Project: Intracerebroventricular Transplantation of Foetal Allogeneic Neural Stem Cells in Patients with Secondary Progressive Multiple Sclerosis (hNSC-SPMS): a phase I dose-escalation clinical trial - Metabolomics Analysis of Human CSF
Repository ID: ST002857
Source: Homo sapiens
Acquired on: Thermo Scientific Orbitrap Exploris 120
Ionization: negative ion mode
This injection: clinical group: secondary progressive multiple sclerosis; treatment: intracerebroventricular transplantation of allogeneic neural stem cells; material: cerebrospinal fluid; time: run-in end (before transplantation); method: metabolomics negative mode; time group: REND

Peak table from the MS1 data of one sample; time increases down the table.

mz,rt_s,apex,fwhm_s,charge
287.9943,215,7.2e4,11,-
939.0531,215,6.7e4,2,-
762.1650,215,5.9e4,2,-
80.9169,216,4.5e5,19,-
158.8709,216,1.5e5,9,-
367.2618,216,9.8e5,13,-
201.9575,216,2.4e5,12,-
144.9235,216,6.7e4,16,-
342.1730,216,6.6e4,3,-
167.8367,216,6.3e4,8,-
819.1363,216,6.3e4,2,-
138.8602,216,6.2e4,5,-
873.1072,216,1.3e5,5,-
872.1094,216,8.4e4,5,-
451.3373,216,8.0e4,3,-
218.8520,217,1.5e5,8,-
366.2686,217,5.1e5,16,-
748.1488,217,9.1e5,2,1
125.9003,217,5.6e5,9,-
127.8974,217,2.4e5,6,-
449.3403,217,2.3e5,3,-
123.9021,218,1.3e6,11,-
803.0867,218,8.1e5,2,-
804.0869,218,6.7e5,2,1
214.8593,218,2.4e5,20,-
459.3692,218,1.6e5,3,-
523.0619,218,1.5e5,2,-
473.3848,218,8.0e5,3,1
667.1412,218,6.3e5,2,1
505.0512,218,5.6e5,2,1
295.2643,218,2.6e5,2,-
112.9550,218,1.3e5,5,-
820.5627,218,1.1e5,2,-
788.5451,218,9.9e4,2,-
140.9861,218,9.5e4,2,-
524.0622,218,8.1e4,1,-
72.9931,218,6.8e4,3,-
116.9126,218,6.1e4,3,-
125.8991,218,3.6e5,12,-
253.2173,218,1.6e5,3,-
367.2154,218,8.2e4,9,-
806.1347,218,6.6e5,3,1
861.0747,218,3.6e5,3,1
520.3938,218,1.9e5,4,-
377.2904,218,1.8e5,5,-
854.5919,218,1.5e5,4,1
926.5216,218,1.5e5,2,-
768.5298,218,1.2e5,2,-
443.2422,218,1.1e5,1,-
149.0609,218,1.0e5,3,-
411.1695,218,9.5e4,2,-
376.2789,218,8.7e4,2,-
84.9512,218,7.4e4,6,-
288.7784,218,6.8e4,1,-
121.0296,218,6.5e4,12,-
305.1974,219,7.3e5,6,1
836.1318,219,1.4e5,2,1
875.4940,219,1.3e5,3,-
371.1383,219,1.1e5,3,-
793.5350,219,1.1e5,2,-
134.0472,219,1.0e5,3,-
846.6184,219,6.6e4,3,-
113.0244,219,6.3e4,2,-
99.9257,219,5.6e5,5,-
391.3059,219,5.1e5,4,-
160.9375,219,3.6e5,15,-
256.2364,219,1.7e5,3,-
366.2221,219,1.6e5,5,-
840.5762,219,1.4e5,4,-
903.5246,219,1.1e5,2,-
100.9259,219,9.7e4,2,-
239.0773,219,1.1e6,4,-
803.1049,219,5.8e5,2,1
731.0664,219,4.0e5,2,1
160.9434,219,2.2e5,4,-
804.5757,219,1.8e5,3,-
850.4902,219,1.4e5,2,-
129.0558,219,1.4e5,3,-
871.1089,219,1.4e5,2,-
955.1211,219,1.3e5,2,-
876.5064,219,1.3e5,3,1
579.3572,219,1.2e5,2,-
761.5814,219,9.9e4,2,-
732.1182,219,3.1e5,2,-
733.1181,219,2.5e5,2,1
818.1585,219,2.3e5,2,-
835.1321,219,1.6e5,2,-
281.2485,219,1.6e5,2,-
512.3618,219,1.6e5,7,-
778.5596,219,1.4e5,3,-
864.0741,219,1.3e5,3,-
222.1249,219,1.3e5,3,-
787.0556,219,1.0e5,2,-
403.3248,219,9.1e4,5,-
831.5949,219,8.1e4,4,-
653.0888,220,2.5e5,3,1
823.1146,220,1.9e5,2,-
523.0800,220,9.9e4,2,-
118.9328,220,1.2e6,22,-
761.1493,220,4.7e5,2,-
822.1170,220,2.2e5,2,-
119.9329,220,2.0e5,4,-
879.0855,220,1.2e6,2,1
825.1456,220,6.1e5,2,1
114.9363,220,3.8e5,11,-
159.9424,220,3.7e5,9,-
74.9905,220,3.3e5,4,-
859.0905,220,3.2e5,2,1
581.0496,220,2.7e5,2,1
92.0215,220,2.3e5,3,-
717.1055,220,2.0e5,2,-
74.9898,220,1.5e5,2,-
656.1595,220,1.1e5,3,-
824.1456,221,7.0e5,2,-
156.9447,221,6.3e5,17,-
882.0844,221,4.6e5,3,1
166.9937,221,2.9e5,10,-
581.1039,221,2.2e5,2,-
858.0926,221,2.2e5,3,-
763.1482,221,2.1e5,2,-
299.0988,221,4.8e5,9,-
800.1968,221,4.5e5,3,-
801.1976,221,4.2e5,2,-
802.1957,221,3.6e5,2,-
317.0726,221,3.3e5,1,-
117.9325,221,3.1e5,2,-
285.0653,221,2.8e5,5,-
389.0763,221,1.7e5,3,-
683.1728,221,1.6e5,3,-
299.0441,221,9.2e5,3,-
74.9908,221,7.5e5,1,-
511.3589,221,5.2e5,3,-
447.0641,221,4.4e5,6,-
521.0831,221,4.4e5,6,1
275.0544,221,4.2e5,3,-
226.0616,221,3.9e5,2,-
211.0464,221,3.9e5,3,-
576.1616,221,3.7e5,2,-
93.0013,221,3.1e5,2,-
846.2046,221,2.9e5,3,-
227.0219,221,2.9e5,3,-
721.1470,221,2.3e5,3,-
743.1934,221,2.1e5,2,-
953.1226,221,2.0e5,9,-
537.1498,221,1.9e5,4,-
298.0464,221,1.2e6,4,-
243.0533,221,7.6e5,3,-
241.0391,221,5.3e5,3,-
169.0345,221,2.9e5,2,-
227.0587,221,2.3e5,3,-
781.0939,221,2.1e5,2,-
742.5397,221,1.7e5,4,-
136.8917,222,8.2e5,3,-
315.0578,222,3.6e5,5,-
135.8948,222,3.2e5,14,-
845.2066,222,2.2e5,3,-
92.0216,222,4.6e5,2,-
298.0510,222,3.1e5,4,-
419.1515,222,2.4e5,3,-
92.0254,222,2.1e5,3,-
277.0514,222,1.8e5,3,-
226.0654,222,2.9e5,3,-
465.1097,222,2.2e5,5,-
253.0755,222,1.7e5,2,-
127.8974,222,1.3e5,8,-
467.2867,223,3.6e5,9,-
897.1536,223,2.1e5,5,-
732.1216,223,1.3e5,5,-
222.1249,223,1.2e5,4,-
895.1545,223,6.4e5,5,-
523.0623,223,5.8e5,2,1
87.0088,223,4.6e5,6,-
299.0809,223,3.7e5,4,-
929.1335,223,3.6e5,2,1
717.1060,223,2.0e5,2,-
655.0691,223,1.9e5,4,-
92.0217,223,1.4e5,3,-
879.0853,224,6.8e5,2,1
655.1227,224,6.8e5,2,1
824.1454,224,6.1e5,2,1
745.1177,224,2.9e5,4,1
642.1082,224,2.8e5,1,-
641.1073,224,2.8e5,2,-
731.0661,224,1.7e5,2,-
594.3772,224,1.4e5,4,-
746.1373,224,1.1e6,2,1
761.1495,224,5.1e5,2,1
731.1209,224,2.0e5,3,-
581.0495,224,1.9e5,2,-
343.1711,224,1.6e5,4,-
93.0207,224,1.5e5,4,-
160.9433,224,1.5e5,2,-
883.0816,224,1.2e5,2,-
221.1215,224,1.1e6,6,-
857.0929,224,2.8e5,2,1
509.0646,224,1.6e5,1,-
449.0436,224,1.1e5,2,-
443.2420,224,9.8e4,5,-
649.1259,224,8.8e4,3,-
896.1545,224,3.8e5,5,-
